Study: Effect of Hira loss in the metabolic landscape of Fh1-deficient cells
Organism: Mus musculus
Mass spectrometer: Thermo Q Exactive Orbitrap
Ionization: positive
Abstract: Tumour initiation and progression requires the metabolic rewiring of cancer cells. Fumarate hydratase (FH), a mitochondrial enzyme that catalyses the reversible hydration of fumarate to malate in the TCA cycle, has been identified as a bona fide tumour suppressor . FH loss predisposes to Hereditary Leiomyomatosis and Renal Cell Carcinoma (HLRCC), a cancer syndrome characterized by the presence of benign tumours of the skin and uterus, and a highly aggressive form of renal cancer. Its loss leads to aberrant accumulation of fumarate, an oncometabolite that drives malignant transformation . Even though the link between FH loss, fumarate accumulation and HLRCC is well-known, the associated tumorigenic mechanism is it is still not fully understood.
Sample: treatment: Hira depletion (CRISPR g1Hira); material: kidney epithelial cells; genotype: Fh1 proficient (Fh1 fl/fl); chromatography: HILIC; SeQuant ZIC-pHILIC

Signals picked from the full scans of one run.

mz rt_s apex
675.542 84 1.8e6
84.508 84 1.7e6
328.211 84 1.5e6
343.169 84 1.5e6
219.173 84 1.5e6
628.382 84 1.4e6
395.242 84 1.2e6
562.343 84 1.2e6
370.295 84 9.3e5
311.186 84 8.4e5
694.420 84 8.3e5
692.556 84 8.1e5
341.153 84 7.8e5
419.372 84 7.8e5
676.490 84 7.1e5
205.086 84 7.0e5
370.331 84 6.3e5
482.405 84 6.1e5
231.159 84 5.9e5
163.111 84 5.8e5
396.331 84 5.6e5
754.572 84 4.8e5
184.067 84 4.2e5
514.395 84 4.1e5
209.096 84 4.1e5
542.426 84 3.9e5
758.639 84 3.8e5
728.555 84 3.4e5
295.226 84 3.4e5
82.731 84 2.9e5
688.491 84 2.9e5
440.281 85 1.6e6
259.169 85 1.2e6
428.300 85 1.2e6
736.431 85 9.0e5
419.240 85 7.9e5
246.152 85 7.2e5
101.060 85 6.3e5
421.259 85 5.9e5
714.541 85 5.6e5
